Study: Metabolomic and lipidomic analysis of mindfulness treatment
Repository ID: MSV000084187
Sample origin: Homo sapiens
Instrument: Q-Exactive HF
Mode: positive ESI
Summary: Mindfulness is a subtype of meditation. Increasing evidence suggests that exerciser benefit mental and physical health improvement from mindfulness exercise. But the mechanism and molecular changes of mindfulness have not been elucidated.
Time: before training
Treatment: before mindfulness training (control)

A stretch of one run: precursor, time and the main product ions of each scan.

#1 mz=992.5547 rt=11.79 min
856.580 100
673.515 53
146.981 39
86.097 33
797.506 14
71.074 6
91.055 4

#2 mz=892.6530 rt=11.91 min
184.073 100
86.097 18
834.595 17
329.370 5
290.983 5
325.165 5
509.414 5
319.112 5

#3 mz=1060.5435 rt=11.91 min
856.580 100
673.515 47
146.982 33
86.097 31
954.361 7
578.920 6
727.447 6
307.352 5

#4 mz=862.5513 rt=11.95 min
184.073 100
146.982 38
794.566 32
86.097 28
611.501 14
207.249 13
589.515 8
95.086 4

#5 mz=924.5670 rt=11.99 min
856.579 100
146.982 46
673.515 44
86.097 25
797.502 11
651.525 4
151.990 4

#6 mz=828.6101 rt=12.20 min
184.073 100
86.097 17
828.606 11
125.000 8

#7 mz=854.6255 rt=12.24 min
184.073 100
86.097 16
854.626 11
125.000 9

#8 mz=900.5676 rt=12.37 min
832.581 100
146.981 75
649.514 70
86.097 48
341.305 7
773.502 6
627.529 5
95.086 5
91.055 4
900.568 4

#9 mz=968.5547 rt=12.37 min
832.579 100
146.981 54
649.513 53
86.097 37
773.507 6
341.305 5

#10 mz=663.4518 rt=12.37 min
495.265 100
439.201 49
327.077 37
607.393 35
383.140 35
663.452 31
551.328 30
57.071 19
495.190 5

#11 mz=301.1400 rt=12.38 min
301.140 100
208.528 14
208.506 12
112.475 6
158.438 6
74.334 5
111.182 5
75.007 5
258.462 5
64.811 4

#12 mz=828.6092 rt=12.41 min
184.073 100
86.097 18
828.609 11
125.000 10

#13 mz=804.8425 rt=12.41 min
184.073 100
86.097 26
125.000 10

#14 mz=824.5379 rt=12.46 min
184.073 100
146.981 28
86.097 25
756.544 18
573.484 5
60.081 4

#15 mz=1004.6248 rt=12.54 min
184.073 100
810.605 25
86.097 17
810.755 4

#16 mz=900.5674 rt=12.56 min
832.580 100
649.515 71
146.981 67
86.097 48
341.305 11
71.073 9
773.503 8
627.532 7
91.054 4

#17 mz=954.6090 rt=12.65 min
184.073 100
760.580 27
86.097 16

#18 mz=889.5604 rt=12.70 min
753.587 100
570.522 76
86.097 40
694.510 27
146.981 27
220.863 5
329.289 4
86.054 4

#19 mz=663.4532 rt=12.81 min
495.264 100
439.201 55
607.388 47
663.450 42
383.140 34
551.327 29
327.077 25
57.071 9
89.010 5
436.028 5
89.004 4

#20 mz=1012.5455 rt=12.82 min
808.579 100
146.982 64
625.508 30
86.097 22
876.566 8
749.502 7
603.535 6
95.086 5
345.710 4

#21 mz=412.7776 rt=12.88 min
319.194 100
337.204 58
86.097 46
163.015 11
125.000 10
56.966 7
341.238 6
360.224 5
320.197 5
71.073 5
95.086 5
55.948 5

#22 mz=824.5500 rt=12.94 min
184.073 100
86.097 28
824.553 19
125.000 9
162.956 8
765.480 6

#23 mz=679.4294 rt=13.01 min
511.243 100
343.055 32
455.179 30
567.303 28
399.118 28
623.370 10
57.071 8
596.704 6
228.279 6
290.162 6

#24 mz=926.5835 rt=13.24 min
858.597 100
675.531 55
146.981 50
86.097 29
799.523 11
653.545 7
67.055 5

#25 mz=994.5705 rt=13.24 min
858.596 100
675.532 53
146.982 39
86.097 31
799.512 10
91.055 4

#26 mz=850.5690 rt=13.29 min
184.073 100
850.568 58
86.097 53
162.955 21
791.494 21
125.000 8
185.077 4

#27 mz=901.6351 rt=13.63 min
650.584 100
833.648 87
86.097 43
146.981 30
184.073 23
774.578 16
71.073 5
610.594 5
185.076 4

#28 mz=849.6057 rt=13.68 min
184.073 100
781.618 75
598.552 68
86.097 56
146.981 27
722.545 15
185.076 12
125.000 10
71.073 6

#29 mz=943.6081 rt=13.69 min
807.634 100
624.568 78
86.097 28
146.982 24
748.559 20

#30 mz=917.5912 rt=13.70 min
781.618 100
598.552 76
86.097 27
722.535 25
146.982 21
184.073 5

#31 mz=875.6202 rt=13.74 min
184.073 100
807.633 41
624.568 40
86.097 36
146.981 14
185.076 12
125.000 11
748.559 8

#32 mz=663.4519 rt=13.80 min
495.265 100
439.202 54
327.077 40
383.140 40
607.390 39
663.443 31
551.329 30
57.071 15

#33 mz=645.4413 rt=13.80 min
645.439 100
345.158 12
57.071 11
341.303 10
147.117 9
289.099 9

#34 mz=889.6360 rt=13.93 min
638.584 100
821.648 95
86.097 39
146.981 31
762.575 19
598.591 4

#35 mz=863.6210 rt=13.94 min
795.633 100
612.568 98
184.073 66
86.097 61
146.982 39
736.558 22
572.573 5
590.587 4
185.076 4

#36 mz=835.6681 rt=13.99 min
835.661 100
652.598 76
86.097 68
146.981 43
184.074 28
776.595 23
71.074 10
69.071 3

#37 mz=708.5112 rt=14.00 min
495.264 100
663.452 60
551.327 49
439.201 46
383.140 37
607.387 36
327.078 26
708.513 8
102.943 6
73.083 6
328.904 6
125.012 5

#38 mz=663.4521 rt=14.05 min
495.265 100
439.202 59
327.077 52
383.139 51
607.388 43
663.452 41
551.328 28
57.070 17
206.847 13

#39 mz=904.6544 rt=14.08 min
184.073 100
836.668 29
86.097 28
653.602 25
185.076 17
125.000 10
146.981 8
777.594 5
652.597 5
186.077 5

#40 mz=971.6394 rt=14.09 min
835.665 100
652.599 83
86.097 30
146.982 23
776.592 21

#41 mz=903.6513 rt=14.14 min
184.073 100
835.665 76
652.598 72
86.097 44
146.981 21
776.594 13
185.076 10
125.000 10

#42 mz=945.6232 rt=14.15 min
809.649 100
626.583 69
86.097 29
750.575 23
146.981 23

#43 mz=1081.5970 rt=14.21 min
809.650 100
626.583 63
750.569 25
86.097 18
146.981 17
877.626 6
301.048 4
134.955 4
247.898 4

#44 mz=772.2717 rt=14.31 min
239.094 100
225.042 78
221.084 71
295.102 55
299.061 47
369.121 46
167.055 45
149.045 43
73.047 32
91.058 32
281.050 14
227.022 11
283.031 6
313.112 5
285.009 5

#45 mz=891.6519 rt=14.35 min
640.599 100
823.665 97
86.097 42
146.982 32
764.589 20
184.073 16
71.074 5
600.605 4

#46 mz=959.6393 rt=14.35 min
823.665 100
640.599 69
86.097 28
146.981 22
764.590 20

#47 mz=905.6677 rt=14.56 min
837.681 100
654.615 97
86.097 38
184.073 33
146.982 29
778.607 21
71.073 4

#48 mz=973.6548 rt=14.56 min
837.680 100
654.614 72
86.097 25
778.607 20
146.981 18

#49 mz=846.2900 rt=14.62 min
239.094 100
225.042 82
221.084 66
295.103 57
369.121 48
299.061 47
167.055 42
149.045 36
91.058 35
73.047 28
227.021 12
281.051 11
313.113 6
283.029 6
355.068 5
285.008 4
223.064 4

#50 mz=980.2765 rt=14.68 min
299.061 100
91.058 73
73.047 61
429.087 61
239.094 52
167.055 46
149.045 45
355.069 45
225.042 44
359.028 41
503.107 41
221.084 34
285.009 29
281.050 24
344.973 15
283.029 9
415.035 9
295.102 7
227.021 4
341.016 4

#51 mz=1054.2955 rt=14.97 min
355.069 100
299.061 85
91.058 61
239.094 53
73.047 48
167.055 47
225.042 43
221.084 38
429.087 35
149.044 33
285.008 28
359.028 27
503.108 22
281.050 21
295.102 15
344.976 15
283.029 11
373.077 10
415.033 10
418.993 4
